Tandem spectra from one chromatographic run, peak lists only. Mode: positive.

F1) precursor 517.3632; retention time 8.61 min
{"productMz": [99.118, 105.030, 123.041, 131.084, 141.161, 163.076, 177.089, 178.092, 227.200, 241.161, 257.187, 309.142, 365.148, 377.190, 378.194, 381.201, 419.286, 479.399, 480.399, 499.221, 514.414, 515.324],
 "height": [7, 27, 7, 8, 8, 8, 100, 21, 8, 7, 7, 8, 8, 30, 8, 9, 7, 13, 7, 8, 13, 10]}

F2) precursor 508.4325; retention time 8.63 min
{"productMz": [117.086, 133.086, 167.107, 177.109, 209.113, 221.134, 227.126, 239.147, 240.147, 271.254, 341.337, 491.428, 492.431, 493.439],
 "height": [7, 8, 4, 8, 5, 6, 4, 22, 7, 4, 5, 100, 22, 5]}

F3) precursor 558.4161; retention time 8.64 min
{"productMz": [105.033, 119.080, 163.106, 183.098, 184.000, 187.036, 255.210, 257.132, 261.107, 271.869, 305.211, 399.329, 415.298, 430.383, 448.979, 493.384, 517.333, 521.420, 545.360, 555.439, 555.946, 556.455],
 "height": [29, 25, 24, 24, 25, 27, 24, 30, 24, 24, 24, 32, 24, 24, 39, 24, 32, 28, 30, 24, 25, 100]}

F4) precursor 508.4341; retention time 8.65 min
{"productMz": [133.083, 165.095, 177.110, 178.114, 209.115, 227.125, 239.145, 240.148, 341.345, 385.367, 491.427, 492.024, 492.431, 493.429],
 "height": [20, 6, 11, 5, 5, 5, 28, 5, 4, 6, 100, 4, 33, 6]}

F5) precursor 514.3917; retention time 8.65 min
{"productMz": [105.033, 106.035, 151.073, 163.111, 167.102, 169.081, 177.088, 178.092, 193.114, 209.110, 213.099, 259.154, 343.342, 348.229, 363.076, 377.191, 378.192, 409.179, 456.263, 459.356, 484.696, 494.433],
 "height": [25, 11, 10, 10, 25, 11, 100, 26, 13, 13, 11, 11, 11, 10, 12, 28, 13, 11, 10, 12, 11, 18]}

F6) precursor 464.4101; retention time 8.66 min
{"productMz": [133.083, 151.097, 177.110, 195.122, 196.124, 341.333, 447.402, 448.406, 449.403],
 "height": [14, 4, 6, 22, 6, 8, 100, 29, 7]}

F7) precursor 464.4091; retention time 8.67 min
{"productMz": [133.085, 177.109, 195.120, 341.339, 447.402, 448.406, 449.409],
 "height": [6, 6, 29, 7, 100, 22, 5]}

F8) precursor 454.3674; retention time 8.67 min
{"productMz": [99.078, 105.029, 105.069, 107.083, 108.084, 111.041, 134.104, 135.078, 153.086, 155.104, 157.092, 161.091, 175.012, 179.103, 208.168, 209.147, 413.180, 436.375, 437.379, 438.382, 451.345, 452.478],
 "height": [5, 5, 5, 5, 5, 10, 9, 5, 5, 7, 5, 7, 7, 13, 5, 5, 5, 100, 20, 11, 7, 6]}

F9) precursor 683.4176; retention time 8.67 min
{"productMz": [105.033, 105.065, 131.102, 177.093, 178.092, 337.100, 338.105, 339.106, 340.322, 345.116, 350.236, 365.132, 366.134, 367.139, 377.228, 378.191, 474.317, 540.430, 668.910, 679.476, 681.512, 681.562],
 "height": [17, 11, 13, 38, 18, 46, 57, 13, 10, 10, 11, 86, 100, 36, 10, 21, 10, 10, 10, 17, 17, 27]}

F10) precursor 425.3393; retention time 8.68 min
{"productMz": [95.086, 107.088, 120.085, 123.116, 157.024, 195.124, 233.167, 236.155, 259.091, 261.104, 269.187, 321.024, 349.210, 365.137, 372.202, 391.364, 396.193, 399.345, 406.354, 422.227, 423.196, 423.360],
 "height": [18, 15, 14, 13, 17, 13, 17, 13, 15, 13, 14, 15, 13, 22, 14, 14, 15, 14, 15, 17, 100, 19]}

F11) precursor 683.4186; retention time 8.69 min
{"productMz": [109.104, 132.982, 177.089, 243.939, 265.184, 283.263, 295.191, 301.216, 337.100, 338.106, 340.347, 341.331, 365.135, 366.135, 367.137, 476.259, 481.375, 599.370, 675.518, 679.462, 680.455, 681.558],
 "height": [10, 10, 21, 9, 9, 9, 9, 9, 38, 33, 15, 10, 79, 100, 35, 9, 9, 10, 10, 10, 12, 33]}

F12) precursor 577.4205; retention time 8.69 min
{"productMz": [115.109, 141.114, 173.150, 174.155, 227.196, 229.204, 233.169, 241.200, 243.172, 301.717, 307.742, 337.099, 359.260, 429.283, 457.309, 561.501, 563.415, 568.931, 569.431, 569.933, 571.408, 575.469],
 "height": [23, 40, 31, 15, 26, 16, 17, 17, 19, 16, 23, 33, 16, 21, 17, 20, 17, 100, 38, 15, 26, 23]}

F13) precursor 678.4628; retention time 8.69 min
{"productMz": [105.033, 177.088, 283.259, 337.103, 338.105, 339.323, 340.330, 365.133, 366.137, 377.191, 539.431, 676.607],
 "height": [6, 15, 11, 47, 10, 11, 4, 100, 19, 5, 5, 11]}

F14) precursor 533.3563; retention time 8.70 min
{"productMz": [112.084, 121.058, 135.077, 149.098, 174.980, 191.101, 227.202, 283.266, 321.234, 412.802, 495.391, 496.394, 526.892, 531.379, 531.449],
 "height": [66, 54, 59, 46, 51, 59, 56, 46, 51, 49, 68, 100, 49, 98, 49]}

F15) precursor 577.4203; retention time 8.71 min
{"productMz": [113.062, 115.110, 117.089, 173.151, 235.129, 269.720, 270.216, 289.232, 298.737, 337.101, 341.269, 365.133, 433.333, 473.374, 567.438, 568.929, 569.435, 569.935, 571.409, 571.675, 571.911, 575.419],
 "height": [13, 44, 21, 27, 11, 20, 13, 17, 14, 32, 13, 25, 12, 12, 12, 100, 57, 49, 28, 13, 40, 14]}

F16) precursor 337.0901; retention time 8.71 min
{"productMz": [109.095, 177.087, 183.095, 199.132, 335.179, 335.216],
 "height": [36, 27, 33, 33, 100, 31]}

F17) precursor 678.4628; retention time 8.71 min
{"productMz": [177.089, 283.260, 337.102, 338.105, 339.324, 365.134, 366.138, 676.606],
 "height": [16, 12, 61, 10, 9, 100, 20, 6]}

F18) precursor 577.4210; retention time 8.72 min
{"productMz": [115.108, 117.089, 173.150, 231.125, 269.721, 291.223, 295.226, 301.717, 320.241, 328.262, 337.101, 338.109, 365.134, 561.502, 568.932, 569.432, 569.931, 570.437, 571.406, 571.906, 572.408, 575.403],
 "height": [29, 26, 62, 12, 23, 14, 17, 12, 13, 12, 24, 12, 44, 15, 100, 93, 48, 27, 29, 16, 26, 15]}

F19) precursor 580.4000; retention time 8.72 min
{"productMz": [115.109, 127.146, 173.149, 175.128, 214.155, 233.170, 269.718, 301.230, 369.258, 427.284, 549.402, 550.246, 567.438, 568.929, 569.429, 569.928, 571.407, 571.912, 577.444, 577.944, 578.447, 578.521],
 "height": [16, 10, 45, 14, 17, 16, 13, 10, 12, 10, 11, 12, 11, 51, 48, 21, 29, 21, 80, 100, 79, 10]}

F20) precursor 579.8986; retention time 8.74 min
{"productMz": [95.084, 115.111, 163.111, 173.151, 212.177, 215.164, 231.193, 289.235, 299.235, 301.213, 309.243, 561.501, 568.933, 569.431, 569.943, 571.914, 572.409, 572.450, 576.949, 577.441, 577.570, 577.951],
 "height": [19, 22, 13, 38, 18, 12, 15, 18, 13, 20, 13, 39, 30, 27, 28, 34, 14, 15, 13, 97, 13, 100]}

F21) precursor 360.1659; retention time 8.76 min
{"productMz": [105.032, 163.073, 164.078],
 "height": [37, 100, 10]}

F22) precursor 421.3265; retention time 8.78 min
{"productMz": [95.086, 105.068, 109.099, 119.085, 141.069, 147.108, 151.100, 155.179, 158.107, 171.134, 173.127, 175.146, 189.177, 191.178, 217.157, 218.159, 337.099, 338.262, 401.216, 402.215, 403.336, 419.327],
 "height": [8, 8, 9, 7, 7, 8, 8, 8, 7, 8, 10, 11, 8, 12, 100, 9, 13, 9, 14, 18, 10, 9]}

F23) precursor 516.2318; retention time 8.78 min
{"productMz": [101.059, 105.031, 111.077, 161.129, 176.160, 177.089, 178.090, 271.155, 277.918, 316.364, 323.147, 337.100, 365.134, 377.190, 377.255, 378.192, 419.365, 459.445, 477.305, 499.245, 513.497, 514.385],
 "height": [8, 17, 7, 6, 6, 100, 16, 6, 5, 6, 6, 10, 7, 18, 5, 10, 5, 6, 5, 5, 6, 9]}

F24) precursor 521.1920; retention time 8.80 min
{"productMz": [105.030, 106.035, 123.042, 123.119, 197.120, 211.130, 255.204, 256.269, 279.127, 315.162, 441.347, 442.358, 455.350, 477.323, 478.301, 479.391, 493.410, 506.542, 518.371, 519.331, 519.392, 519.455],
 "height": [100, 69, 64, 67, 53, 64, 75, 67, 75, 58, 89, 53, 56, 69, 78, 72, 53, 56, 67, 61, 94, 92]}

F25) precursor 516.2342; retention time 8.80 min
{"productMz": [105.031, 107.037, 177.089, 178.092, 215.098, 237.213, 279.222, 311.222, 365.132, 377.193, 378.194, 419.372, 433.333, 477.304, 478.302, 483.399, 514.484],
 "height": [13, 6, 100, 7, 6, 5, 5, 7, 8, 23, 15, 8, 5, 8, 4, 4, 5]}

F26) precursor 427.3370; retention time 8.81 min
{"productMz": [123.119, 127.075, 131.081, 145.102, 146.105, 153.120, 165.157, 173.093, 191.174, 193.184, 200.110, 204.183, 226.168, 235.180, 267.166, 269.189, 311.120, 323.272, 407.321, 409.344, 410.345, 411.343],
 "height": [6, 10, 6, 7, 7, 6, 9, 13, 7, 6, 6, 6, 6, 8, 10, 14, 6, 6, 8, 100, 19, 9]}

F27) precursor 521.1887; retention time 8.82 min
{"productMz": [105.031, 106.035, 134.064, 138.062, 139.108, 145.016, 177.111, 178.091, 182.988, 206.102, 211.135, 251.045, 284.804, 337.097, 346.121, 441.355, 447.267, 478.313, 503.324, 504.333, 519.309, 519.392],
 "height": [38, 33, 33, 34, 31, 33, 39, 33, 34, 41, 69, 64, 39, 33, 39, 38, 38, 34, 90, 74, 39, 100]}

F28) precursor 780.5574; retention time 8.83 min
{"productMz": [117.089, 173.152, 175.130, 177.106, 191.181, 245.145, 298.737, 312.159, 323.272, 337.103, 338.120, 357.961, 365.133, 391.257, 430.276, 526.974, 603.401, 725.628, 735.589, 761.546, 772.583, 778.576],
 "height": [60, 57, 49, 35, 47, 35, 64, 32, 39, 35, 35, 37, 32, 46, 42, 32, 44, 34, 100, 34, 41, 69]}

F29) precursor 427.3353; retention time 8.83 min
{"productMz": [108.089, 114.092, 115.049, 119.087, 135.114, 137.132, 143.084, 145.119, 158.074, 173.093, 215.176, 239.177, 269.188, 307.257, 378.237, 395.248, 407.337, 409.342, 410.345, 424.441, 425.288, 425.358],
 "height": [5, 6, 6, 6, 5, 6, 9, 5, 5, 20, 6, 6, 15, 6, 6, 6, 6, 100, 32, 7, 8, 6]}

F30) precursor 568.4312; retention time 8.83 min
{"productMz": [93.071, 106.070, 117.090, 123.941, 125.061, 125.095, 139.110, 167.104, 169.086, 177.132, 183.099, 195.099, 196.111, 213.107, 277.176, 278.184, 293.170, 295.188, 296.187, 366.132, 550.416, 566.420],
 "height": [10, 11, 11, 10, 10, 15, 14, 23, 11, 11, 32, 43, 25, 26, 52, 10, 12, 100, 32, 11, 10, 12]}

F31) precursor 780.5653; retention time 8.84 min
{"productMz": [107.049, 115.110, 139.071, 173.150, 231.196, 271.227, 283.261, 337.100, 351.207, 365.135, 372.290, 374.157, 391.258, 392.252, 414.302, 471.308, 562.349, 735.588, 736.588, 773.086, 777.526, 777.653],
 "height": [19, 31, 19, 19, 26, 19, 39, 42, 30, 100, 19, 19, 44, 20, 19, 26, 23, 57, 27, 19, 25, 22]}

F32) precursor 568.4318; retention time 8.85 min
{"productMz": [125.096, 133.087, 133.102, 139.107, 145.100, 153.089, 165.089, 167.104, 169.081, 177.090, 195.100, 196.102, 226.946, 241.157, 259.169, 277.178, 278.186, 295.188, 296.189, 312.215, 527.422, 566.413],
 "height": [8, 5, 7, 8, 4, 7, 8, 14, 6, 7, 30, 6, 6, 5, 7, 34, 10, 100, 20, 6, 5, 5]}

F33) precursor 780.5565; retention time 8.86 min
{"productMz": [108.086, 115.110, 173.151, 175.133, 185.146, 199.143, 222.159, 249.143, 283.260, 299.714, 315.272, 323.261, 365.134, 366.131, 369.254, 377.190, 391.257, 750.038, 775.056, 776.564, 778.462, 778.521],
 "height": [21, 33, 79, 45, 24, 21, 21, 24, 31, 24, 22, 22, 100, 28, 21, 22, 49, 23, 22, 26, 22, 46]}

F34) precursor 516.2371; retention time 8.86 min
{"productMz": [105.031, 109.100, 123.044, 153.088, 177.089, 178.094, 227.195, 299.239, 305.135, 315.166, 350.005, 377.197, 451.329, 452.339, 477.308, 499.279, 513.407],
 "height": [19, 7, 7, 7, 100, 15, 6, 9, 6, 8, 7, 24, 8, 6, 27, 7, 9]}

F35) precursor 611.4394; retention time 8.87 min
{"productMz": [107.086, 115.110, 119.088, 125.128, 173.113, 177.089, 214.151, 215.140, 243.177, 273.167, 295.223, 365.136, 405.346, 423.360, 424.363, 425.367, 608.947, 609.448],
 "height": [7, 4, 4, 6, 5, 8, 11, 4, 5, 8, 9, 4, 4, 100, 35, 5, 5, 8]}

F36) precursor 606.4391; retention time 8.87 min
{"productMz": [116.118, 142.093, 149.107, 225.126, 225.168, 255.226, 261.107, 294.171, 299.236, 356.770, 365.133, 366.136, 423.356, 593.429, 597.886, 597.955, 598.448, 598.958, 603.410, 603.480, 603.890, 604.429],
 "height": [22, 24, 29, 22, 29, 27, 44, 22, 26, 26, 84, 29, 26, 27, 23, 100, 72, 53, 56, 22, 25, 41]}

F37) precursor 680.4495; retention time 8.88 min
{"productMz": [283.260, 327.074, 337.103, 338.107, 339.110, 365.134, 366.136, 367.141, 383.138, 439.199, 495.267, 663.453, 664.456],
 "height": [5, 6, 61, 9, 5, 100, 25, 7, 18, 13, 5, 21, 17]}

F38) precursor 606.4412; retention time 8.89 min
{"productMz": [115.109, 117.087, 173.152, 174.151, 261.105, 269.718, 289.230, 298.737, 299.246, 337.100, 365.135, 423.358, 564.378, 597.956, 598.451, 598.958, 599.452, 600.437, 601.440, 603.419, 604.447, 604.536],
 "height": [40, 25, 54, 36, 26, 23, 40, 27, 23, 36, 66, 99, 32, 55, 100, 45, 45, 25, 34, 30, 40, 28]}

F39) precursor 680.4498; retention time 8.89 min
{"productMz": [283.262, 327.076, 328.083, 337.103, 338.106, 365.133, 366.136, 367.140, 383.139, 384.141, 439.201, 440.203, 495.267, 663.452, 664.457, 665.456, 677.608],
 "height": [5, 11, 4, 54, 14, 100, 26, 7, 20, 6, 19, 9, 7, 25, 17, 6, 4]}

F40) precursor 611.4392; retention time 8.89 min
{"productMz": [135.113, 159.112, 173.145, 175.129, 185.132, 214.150, 233.173, 245.182, 272.193, 277.212, 278.215, 289.234, 365.139, 371.229, 377.193, 423.357, 424.364, 430.297, 503.339, 608.420, 608.941, 609.440],
 "height": [13, 14, 14, 16, 18, 34, 20, 16, 14, 13, 12, 13, 12, 11, 14, 100, 21, 16, 12, 16, 20, 21]}

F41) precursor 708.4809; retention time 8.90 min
{"productMz": [327.075, 365.134, 366.135, 367.138, 383.139, 439.202, 495.264, 663.452, 664.452],
 "height": [4, 100, 32, 6, 9, 9, 5, 9, 9]}

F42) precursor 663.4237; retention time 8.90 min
{"productMz": [195.149, 251.044, 284.268, 294.130, 295.182, 298.744, 307.109, 325.202, 327.073, 328.075, 337.100, 365.136, 383.136, 384.138, 439.205, 440.208, 441.203, 496.266, 551.325, 607.386, 608.395, 661.461],
 "height": [14, 32, 15, 16, 15, 17, 17, 19, 97, 26, 18, 34, 100, 17, 65, 42, 30, 21, 17, 56, 37, 18]}

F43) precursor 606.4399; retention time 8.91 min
{"productMz": [115.110, 117.088, 173.151, 174.157, 233.173, 255.225, 261.110, 269.719, 279.192, 289.231, 291.218, 298.738, 365.134, 366.137, 597.952, 598.456, 598.955, 600.424, 600.930, 601.420, 603.431, 603.458],
 "height": [14, 24, 16, 11, 33, 12, 11, 14, 11, 13, 13, 15, 45, 14, 100, 76, 29, 37, 11, 11, 11, 17]}

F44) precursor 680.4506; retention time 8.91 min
{"productMz": [284.263, 327.075, 337.103, 338.104, 365.134, 366.136, 367.138, 383.138, 384.141, 439.201, 440.206, 495.260, 496.267, 607.388, 608.397, 663.451, 664.455, 665.458],
 "height": [8, 23, 65, 15, 100, 30, 4, 40, 9, 33, 10, 16, 7, 5, 4, 60, 32, 11]}

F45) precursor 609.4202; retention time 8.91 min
{"productMz": [115.109, 119.085, 173.150, 183.103, 243.172, 269.718, 289.238, 295.222, 298.742, 311.187, 328.256, 387.280, 597.954, 598.453, 598.961, 600.426, 600.931, 601.431, 606.467, 606.968, 607.414, 607.467],
 "height": [19, 10, 12, 10, 11, 11, 11, 21, 13, 14, 10, 11, 35, 32, 23, 23, 13, 17, 100, 70, 21, 62]}

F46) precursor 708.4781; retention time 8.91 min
{"productMz": [365.134, 366.137, 367.138, 383.139, 384.141, 439.201, 440.202, 495.264, 496.270, 663.453, 664.452],
 "height": [100, 33, 7, 12, 4, 13, 7, 7, 7, 15, 10]}

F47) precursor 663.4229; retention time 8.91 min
{"productMz": [107.084, 251.043, 283.261, 307.107, 323.150, 327.077, 328.078, 337.105, 359.758, 365.131, 379.289, 383.138, 384.142, 385.144, 439.199, 440.204, 495.257, 551.325, 607.388, 608.397, 660.432, 661.470],
 "height": [16, 18, 13, 14, 10, 100, 27, 11, 10, 14, 11, 74, 36, 13, 36, 14, 22, 24, 42, 24, 12, 15]}

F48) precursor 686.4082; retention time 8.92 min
{"productMz": [173.146, 185.059, 233.167, 239.165, 262.207, 264.259, 293.169, 307.275, 328.082, 343.187, 351.282, 363.248, 384.145, 400.303, 455.839, 500.404, 631.475, 663.435, 665.466, 681.422, 683.489, 683.550],
 "height": [38, 42, 38, 40, 56, 40, 42, 45, 38, 38, 42, 53, 40, 40, 40, 45, 45, 40, 100, 42, 40, 49]}

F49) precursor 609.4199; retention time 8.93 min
{"productMz": [115.112, 117.088, 173.149, 174.152, 231.194, 243.173, 273.165, 291.211, 298.735, 365.141, 429.274, 577.479, 597.953, 598.449, 598.957, 599.459, 600.435, 600.916, 601.430, 606.465, 606.968, 607.472],
 "height": [13, 12, 25, 12, 18, 10, 9, 9, 13, 10, 11, 9, 26, 33, 17, 12, 24, 13, 8, 100, 97, 34]}

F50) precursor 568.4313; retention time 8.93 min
{"productMz": [105.069, 109.066, 121.098, 125.093, 153.087, 155.095, 183.100, 184.103, 195.100, 195.138, 199.056, 207.137, 209.118, 213.112, 227.159, 277.176, 295.188, 296.190, 297.196, 312.215, 527.414, 535.430],
 "height": [15, 14, 13, 10, 12, 9, 53, 9, 17, 11, 14, 10, 21, 17, 9, 22, 100, 22, 14, 10, 11, 11]}

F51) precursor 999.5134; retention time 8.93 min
{"productMz": [337.102, 338.105, 339.110, 685.434, 686.433],
 "height": [100, 25, 6, 15, 11]}

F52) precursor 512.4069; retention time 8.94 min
{"productMz": [99.042, 105.069, 113.059, 129.052, 133.100, 147.114, 157.099, 165.127, 175.110, 177.089, 193.120, 194.125, 195.134, 211.131, 212.133, 377.200, 438.218, 465.371],
 "height": [6, 6, 4, 5, 7, 7, 5, 5, 7, 14, 34, 7, 4, 100, 13, 6, 4, 6]}

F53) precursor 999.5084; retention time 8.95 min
{"productMz": [337.103, 338.105, 339.107, 685.435, 686.441],
 "height": [100, 25, 5, 14, 9]}

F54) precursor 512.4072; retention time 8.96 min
{"productMz": [99.043, 101.059, 105.031, 105.066, 113.058, 119.086, 121.098, 133.098, 135.079, 147.119, 165.126, 175.110, 177.087, 183.136, 193.120, 194.125, 211.131, 212.133, 406.228, 429.279, 465.370, 510.404],
 "height": [8, 5, 10, 4, 7, 7, 4, 9, 6, 5, 5, 8, 33, 4, 29, 5, 100, 12, 4, 4, 6, 6]}

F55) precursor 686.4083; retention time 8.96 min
{"productMz": [141.109, 157.120, 182.109, 190.146, 192.944, 206.137, 233.174, 235.157, 271.119, 293.202, 338.284, 351.241, 359.289, 359.769, 429.276, 545.439, 610.401, 653.496, 665.467, 666.462, 667.510, 683.487],
 "height": [45, 42, 36, 36, 38, 34, 36, 36, 34, 34, 41, 36, 37, 41, 47, 37, 51, 41, 100, 53, 41, 53]}

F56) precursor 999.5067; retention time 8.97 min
{"productMz": [337.102, 338.105, 339.106, 664.467, 685.430, 686.440, 687.438],
 "height": [100, 29, 4, 4, 23, 10, 8]}

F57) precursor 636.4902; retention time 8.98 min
{"productMz": [133.102, 141.114, 147.112, 159.113, 171.102, 171.110, 173.155, 189.110, 190.110, 277.174, 283.257, 284.262, 325.199, 337.096, 365.131, 395.367, 396.367, 413.373, 414.378, 415.381, 583.467, 584.455],
 "height": [14, 9, 10, 15, 15, 9, 13, 31, 11, 11, 25, 11, 11, 10, 15, 92, 21, 100, 17, 10, 21, 19]}

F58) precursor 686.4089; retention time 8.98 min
{"productMz": [99.080, 126.095, 139.041, 139.076, 147.117, 173.136, 232.166, 235.163, 261.114, 290.722, 299.235, 331.263, 365.136, 385.137, 405.215, 413.376, 440.197, 462.318, 614.484, 665.467, 666.456, 684.513],
 "height": [37, 40, 38, 38, 44, 44, 41, 38, 40, 60, 43, 38, 49, 48, 44, 51, 56, 41, 38, 100, 48, 38]}

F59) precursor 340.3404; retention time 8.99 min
{"productMz": [105.033, 118.073, 163.074, 302.149, 337.097, 337.652, 338.105, 338.334],
 "height": [52, 7, 68, 7, 5, 7, 100, 11]}

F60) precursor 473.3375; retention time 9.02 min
{"productMz": [141.010, 141.163, 149.022, 160.116, 167.179, 172.112, 175.012, 177.021, 189.095, 222.135, 243.942, 258.224, 263.239, 269.860, 277.145, 315.170, 345.696, 365.133, 373.292, 397.782, 433.031, 471.320],
 "height": [25, 21, 77, 23, 21, 40, 100, 24, 30, 26, 25, 29, 23, 26, 40, 24, 23, 25, 26, 26, 23, 37]}

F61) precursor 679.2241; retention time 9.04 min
{"productMz": [251.044, 283.261, 327.073, 337.102, 338.107, 365.133, 366.137, 367.142, 383.137, 439.203, 663.450, 664.453],
 "height": [5, 6, 8, 54, 10, 100, 24, 5, 16, 16, 38, 20]}

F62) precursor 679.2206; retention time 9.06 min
{"productMz": [283.261, 327.072, 337.103, 338.105, 365.133, 366.136, 383.137, 439.199, 440.200, 495.262, 663.451, 664.455, 676.608],
 "height": [6, 5, 41, 11, 100, 29, 5, 7, 4, 6, 22, 9, 4]}

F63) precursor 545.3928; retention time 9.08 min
{"productMz": [130.077, 151.097, 177.086, 211.093, 225.069, 240.156, 241.136, 261.150, 262.145, 311.316, 320.137, 321.106, 325.266, 361.298, 371.232, 452.817, 477.218, 526.490, 529.382, 543.373, 543.418],
 "height": [71, 54, 63, 60, 63, 63, 57, 71, 54, 54, 54, 54, 57, 63, 66, 63, 60, 57, 54, 57, 100]}

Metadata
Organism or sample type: Homo sapiens
MS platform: maXis
Study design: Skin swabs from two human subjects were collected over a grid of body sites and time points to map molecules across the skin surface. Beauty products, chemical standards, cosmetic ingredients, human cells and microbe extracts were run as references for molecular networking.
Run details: material: skin swab
Title: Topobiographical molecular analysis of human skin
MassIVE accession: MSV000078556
